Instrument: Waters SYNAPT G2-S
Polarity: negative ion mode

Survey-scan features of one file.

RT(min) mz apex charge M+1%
2.69 242.013 1.5e4 - -
2.69 193.048 1.4e4 - -
2.69 341.123 1.2e4 - -
2.69 192.066 1.2e4 - -
2.69 172.098 7.4e3 - -
2.69 269.100 4.1e3 - -
2.69 331.102 3.9e3 - -
2.69 130.087 3.7e3 - -
2.69 164.072 3.7e3 - -
2.69 409.112 3.4e3 - -
2.69 149.060 3.4e3 - -
2.69 229.017 3.2e3 - -
2.69 205.050 3.2e3 - -
2.69 369.118 3.1e3 - -
2.69 343.139 3.0e3 - -
2.69 453.139 2.7e3 - -
2.69 441.139 2.7e3 - -
2.77 203.002 4.0e5 - -
2.77 350.087 2.7e5 1 14
2.77 123.045 4.3e4 - -
2.77 175.025 4.2e4 1 6
2.77 113.024 3.2e4 1 6
2.77 157.087 2.1e4 - -
2.77 418.074 2.0e4 - -
2.77 239.090 1.7e4 - -
2.77 372.069 9.9e3 - -
2.77 245.049 7.7e3 - -
2.77 199.097 6.2e3 - -
2.77 155.108 5.5e3 - -
2.77 349.150 5.3e3 - -
2.77 315.018 3.8e3 - -
2.77 183.066 2.7e3 - -
2.77 179.071 2.5e3 - -
2.77 443.191 2.2e3 - -
2.77 174.056 2.1e3 - -
2.83 243.123 1.2e4 - -
2.83 363.129 9.4e3 - -
2.83 235.059 5.7e3 - -
2.83 265.106 4.5e3 - -
2.83 227.129 3.8e3 - -
2.83 427.196 3.5e3 - -
2.91 187.007 5.6e6 1 9
2.91 107.050 4.4e5 - -
2.91 527.247 5.0e3 1 27
2.97 495.221 1.3e5 1 24
2.97 195.066 4.0e4 - -
2.97 319.190 1.4e4 - -
2.97 557.257 3.9e3 - -
2.97 263.053 2.7e3 - -
3.03 273.007 7.1e4 1 10
3.03 373.112 6.5e4 - -
3.03 395.094 2.3e4 - -
3.03 359.133 2.1e4 1 14
3.03 193.050 1.9e4 - -
3.03 363.164 1.7e4 - -
3.03 489.138 1.4e4 - -
3.03 245.012 9.8e3 - -
3.03 197.082 3.8e3 - -
3.03 219.065 2.1e3 - -
3.11 375.128 8.2e4 1 16
3.11 203.002 4.9e4 - -
3.11 397.110 2.3e4 1 16
3.11 255.134 2.1e4 - -
3.11 401.142 1.7e4 1 17
3.11 165.055 7.7e3 - -
3.11 383.097 7.7e3 1 21
3.11 123.045 7.5e3 - -
3.11 145.062 6.5e3 - -
3.11 287.149 5.6e3 - -
3.11 403.196 4.7e3 - -
3.11 171.102 3.7e3 - -
3.11 221.080 3.6e3 - -
3.11 465.099 2.9e3 - -
3.11 119.050 2.4e3 - -
3.17 185.081 8.5e4 - -
3.17 207.063 4.1e4 - -
3.17 401.180 1.2e4 - -
3.17 459.149 6.7e3 - -
3.17 437.109 5.1e3 - -
3.17 205.049 3.9e3 - -
3.17 206.082 3.8e3 - -
3.17 263.103 2.5e3 - -
3.25 217.108 4.6e4 - -
3.25 497.237 2.9e4 1 24
3.25 372.111 2.2e4 - -
3.25 267.134 1.8e4 1 15
3.25 239.090 1.5e4 - -
3.25 439.159 8.6e3 - -
3.25 299.022 4.8e3 - -
3.25 478.170 4.3e3 - -
3.25 265.105 4.0e3 - -
3.25 435.091 3.7e3 - -
3.25 299.160 3.6e3 - -
3.25 349.149 2.7e3 - -
3.31 361.149 1.3e4 - -
3.31 212.002 8.5e3 - -
3.31 249.076 5.3e3 - -
3.31 233.043 4.3e3 - -
3.31 451.122 4.3e3 - -
3.31 393.117 4.2e3 - -
3.31 403.159 3.8e3 1 23
3.31 209.045 3.3e3 - -
3.39 363.165 3.4e5 1 14
3.39 431.152 2.6e4 - -
3.39 525.232 2.0e4 - -
3.39 204.066 1.9e4 - -
3.39 283.027 1.4e4 - -
3.39 297.043 6.9e3 - -
3.39 445.183 3.2e3 - -
3.39 369.117 2.7e3 - -
3.39 541.261 2.6e3 - -
3.39 285.133 2.5e3 - -
3.45 477.175 2.2e3 - -
3.51 459.149 8.8e3 - -
3.51 449.200 7.0e3 - -
3.51 447.222 4.8e3 - -
3.51 481.130 2.8e3 - -
3.51 349.090 2.4e3 - -
3.51 471.183 2.2e3 - -
3.59 197.082 1.1e5 - -
3.59 219.064 6.8e4 - -
3.59 153.092 2.6e4 - -
3.59 135.045 5.7e3 - -
3.59 385.148 4.3e3 - -
3.59 385.185 4.3e3 - -
3.59 185.082 3.4e3 - -
3.59 405.118 2.9e3 - -
3.59 379.101 2.9e3 - -
3.59 179.071 2.5e3 - -
3.64 387.201 1.6e4 1 23
3.64 269.150 1.2e4 - -
3.64 248.095 8.3e3 - -
3.64 247.154 4.9e3 - -
3.64 429.136 2.9e3 - -
3.72 313.092 2.7e4 - -
3.72 335.074 1.1e4 - -
3.72 243.123 1.0e4 1 14
3.72 207.064 6.7e3 - -
3.78 367.102 1.9e4 - -
3.78 193.050 1.5e4 - -
3.78 347.170 1.2e4 1 21
3.78 273.007 7.8e3 - -
3.78 495.221 7.2e3 - -
3.78 383.132 5.9e3 - -
3.78 343.139 4.9e3 - -
3.78 335.134 3.5e3 - -
3.78 253.105 3.2e3 - -
3.78 171.103 2.2e3 - -
3.86 325.092 2.5e4 - -
3.86 459.149 1.6e4 1 22
3.86 481.131 8.2e3 - -
3.86 393.080 7.9e3 - -
3.92 385.168 5.4e4 - -
3.92 453.140 6.4e3 1 30
3.92 377.144 4.6e3 1 22
3.92 399.128 3.3e3 - -
3.92 397.149 3.2e3 - -
3.92 387.164 2.7e3 - -
3.92 399.164 2.1e3 - -
3.98 204.067 2.1e5 - -
3.98 229.017 1.1e4 - -
3.98 245.139 6.5e3 - -
3.98 447.093 3.5e3 - -
3.98 359.134 3.1e3 - -
3.98 267.122 2.9e3 - -
3.98 473.129 2.9e3 - -
4.06 447.125 1.0e4 - -
4.06 413.142 8.5e3 - -
4.06 193.035 6.6e3 - -
4.06 457.133 6.0e3 1 22
4.06 479.116 3.2e3 - -
4.06 205.050 2.3e3 - -
4.12 401.180 1.4e4 - -
4.12 137.061 9.2e3 - -
4.12 273.043 8.0e3 - -
4.12 383.170 5.6e3 - -
4.12 387.075 3.0e3 - -
4.12 469.167 2.4e3 - -
4.12 373.149 2.4e3 - -
4.20 265.108 1.2e4 - -
4.20 241.108 8.5e3 - -
4.20 263.089 4.1e3 - -
4.20 375.165 3.3e3 - -
4.26 187.097 3.7e4 1 11
4.26 209.079 2.2e4 - -
4.26 437.108 1.2e4 1 28
4.26 447.185 8.1e3 - -
4.26 125.097 6.9e3 - -
4.26 277.066 4.3e3 - -
4.26 481.243 3.5e3 - -
4.26 445.207 3.4e3 - -
4.26 242.996 2.9e3 - -
4.26 451.123 2.8e3 - -
4.34 507.147 3.1e4 - -
4.34 396.111 4.9e3 - -
4.34 425.144 3.0e3 - -
4.34 353.033 2.5e3 - -
4.40 527.247 5.0e4 - -
4.40 385.145 1.3e4 - -
4.40 341.123 4.1e3 - -
4.40 433.206 3.8e3 - -
4.40 411.201 3.8e3 - -
4.40 427.196 2.9e3 - -
4.45 259.028 8.9e3 - -
4.45 153.092 6.2e3 - -
4.45 219.064 3.9e3 - -
4.45 373.149 2.6e3 - -
4.53 269.150 8.2e5 1 12
4.53 495.222 2.5e5 1 23
4.53 337.137 4.0e4 1 14
4.53 319.191 3.2e4 - -
4.53 563.209 2.9e4 - -
4.53 251.140 1.4e4 - -
4.53 145.062 1.3e4 1 6
4.53 405.124 4.5e3 - -
4.53 368.067 3.8e3 - -
4.53 243.123 3.8e3 - -
4.53 389.144 3.7e3 - -
4.53 449.201 3.5e3 - -
4.53 387.184 3.4e3 - -
4.59 345.154 2.4e5 1 15
4.59 413.141 1.9e4 1 16
4.59 361.149 1.1e4 - -
4.59 541.263 8.8e3 1 29
4.59 385.185 6.1e3 - -
4.59 481.129 2.8e3 - -
4.67 347.169 8.0e4 1 15
4.67 405.175 5.8e4 1 19
4.67 427.156 1.2e4 1 19
4.67 507.146 5.3e3 - -
4.67 267.121 4.3e3 - -
4.67 445.206 3.7e3 1 29
4.67 483.145 2.4e3 - -
4.73 231.033 9.3e3 - -
4.73 425.143 3.0e3 - -
4.73 351.217 3.0e3 - -
4.73 185.118 2.6e3 - -
4.81 319.190 6.6e4 1 18
4.81 383.151 2.0e4 - -
4.81 269.138 5.2e3 - -
4.81 349.200 2.9e3 - -
4.81 386.146 2.8e3 - -
4.81 333.205 2.6e3 - -
4.81 363.164 2.1e3 - -
4.87 345.154 5.5e4 1 18
4.87 509.236 1.8e4 - -
4.87 413.140 8.7e3 - -
4.87 217.017 5.9e3 - -
4.87 383.169 3.8e3 - -
4.93 399.182 6.2e3 - -
5.01 411.071 1.2e4 - -
5.01 247.058 7.6e3 - -
5.15 513.232 5.7e3 - -
5.15 493.167 3.4e3 - -
5.20 243.123 3.3e4 1 13
5.20 265.105 1.8e4 1 15
5.20 455.153 4.4e3 - -
5.20 361.148 3.6e3 - -
5.20 333.093 3.1e3 - -
5.28 245.049 2.5e4 - -
5.28 347.170 8.6e3 1 16
5.28 477.102 2.6e3 - -
5.34 174.956 5.0e3 - -
5.34 239.902 2.3e3 - -
5.40 437.107 2.6e4 - -
5.40 459.089 7.8e3 - -
5.40 112.986 3.7e3 - -
5.40 145.931 3.1e3 - -
5.40 235.925 2.1e3 - -
5.48 509.237 3.1e4 - -
5.48 405.175 5.6e3 1 20
5.48 273.170 4.9e3 - -
5.48 381.117 3.0e3 - -
5.54 199.097 3.0e4 1 10
5.54 221.079 2.0e4 1 13
5.54 203.128 5.7e3 - -
5.54 193.050 5.1e3 - -
5.54 155.107 4.0e3 - -
5.54 289.066 2.5e3 - -
5.54 355.103 2.2e3 - -
5.62 451.122 8.4e3 - -
5.62 219.065 2.6e3 - -
5.62 473.105 2.4e3 - -
5.68 439.160 2.6e5 1 19
5.68 461.142 6.4e4 1 19
5.68 543.279 4.1e4 - -
5.68 529.128 7.8e3 - -
5.68 611.264 6.5e3 - -
5.68 339.108 4.4e3 - -
5.76 327.108 3.2e3 - -
5.81 347.170 4.7e5 1 14
5.81 415.157 5.0e4 - -
5.81 317.123 8.1e3 1 16
5.81 400.142 4.9e3 - -
5.81 385.185 4.8e3 - -
5.81 385.111 3.0e3 - -
5.81 383.170 2.4e3 - -
5.81 477.129 2.2e3 - -
5.87 473.238 6.7e3 - -
5.87 401.144 4.1e3 - -
5.87 493.133 2.4e3 - -
5.95 199.097 2.6e4 - -
5.95 477.233 1.4e4 1 23
5.95 537.231 1.1e4 - -
5.95 198.113 8.4e3 - -
5.95 363.165 6.6e3 - -
5.95 243.123 4.4e3 - -
5.95 345.155 4.0e3 - -
5.95 449.202 2.4e3 - -
5.95 445.171 2.3e3 - -
6.01 495.222 1.4e6 1 23
6.01 541.263 4.1e5 1 26
6.01 245.139 1.7e4 - -
6.01 439.159 1.6e4 - -
6.01 271.154 6.6e3 - -
6.01 451.122 5.0e3 - -
6.01 185.118 3.0e3 - -
6.09 503.191 1.6e5 - -
6.09 453.175 2.3e4 - -
6.09 571.178 2.0e4 - -
6.09 201.113 1.1e4 - -
6.09 548.306 3.2e3 - -
6.15 383.152 2.6e4 - -
6.15 387.201 1.8e4 - -
6.15 507.207 1.8e4 - -
6.15 431.191 1.2e4 1 19
6.15 377.180 1.2e4 - -
6.15 361.149 5.0e3 - -
6.15 223.096 4.7e3 - -
6.15 499.214 3.5e3 - -
6.15 403.159 3.5e3 1 19
6.15 399.163 3.3e3 - -
6.15 429.137 2.1e3 - -
6.23 539.248 1.9e5 1 25
6.23 462.176 1.1e5 - -
6.23 609.251 2.3e4 1 28
6.23 354.101 1.2e4 - -
6.23 607.236 8.5e3 - -
6.23 165.092 8.5e3 - -
6.23 253.144 6.2e3 - -
6.23 179.108 3.7e3 - -
6.23 447.221 3.6e3 - -
6.23 577.226 3.6e3 - -
6.23 677.238 3.3e3 - -
6.23 457.169 2.9e3 - -
6.23 423.165 2.9e3 - -
6.23 409.186 2.8e3 - -
6.23 233.080 2.6e3 - -
6.23 271.121 2.6e3 - -
6.29 213.113 1.9e5 - -
6.29 433.207 1.3e5 1 19
6.29 525.269 1.2e5 1 26
6.29 235.095 4.5e4 - -
6.29 385.168 2.2e4 1 20
6.29 455.189 2.2e4 1 21
6.29 483.258 1.3e4 - -
6.29 509.237 8.8e3 1 30
6.29 593.256 8.7e3 1 29
6.29 425.180 7.6e3 1 23
6.29 246.074 6.5e3 2 29
6.29 431.227 6.0e3 1 33
6.29 448.160 5.3e3 - -
6.29 303.083 4.0e3 - -
6.29 267.123 3.8e3 - -
6.29 241.144 2.8e3 - -
6.29 503.248 2.1e3 1 24
6.35 387.165 5.1e4 1 19
6.35 273.170 1.8e4 1 17
6.35 327.145 1.0e4 1 21
6.35 347.171 9.1e3 - -
6.35 445.189 7.9e3 - -
6.35 412.142 6.8e3 - -
6.35 385.149 6.3e3 1 27
6.35 455.152 5.3e3 - -
6.35 169.123 4.9e3 - -
6.35 409.110 4.2e3 - -
6.35 405.175 3.9e3 - -
6.35 397.186 2.5e3 - -
6.35 505.205 2.2e3 - -
6.44 352.085 4.4e5 - -
6.44 481.243 4.3e5 1 23
6.44 272.129 9.1e4 - -
6.44 549.230 2.6e4 - -
6.44 511.253 1.3e4 1 28
6.44 411.201 1.0e4 1 23
6.44 257.139 1.0e4 - -
6.44 397.113 3.6e3 - -
6.44 377.217 2.5e3 - -
6.44 355.137 2.2e3 - -
6.50 413.199 1.4e4 - -
6.50 366.100 8.4e3 1 33
6.50 511.290 6.7e3 - -
6.50 497.238 3.8e3 - -
6.50 162.023 2.6e3 - -
6.50 427.159 2.5e3 - -
6.50 259.154 2.4e3 - -
6.50 347.185 2.3e3 - -
6.50 403.196 2.2e3 - -
6.58 479.227 3.4e5 1 23
6.58 525.268 7.1e4 - -
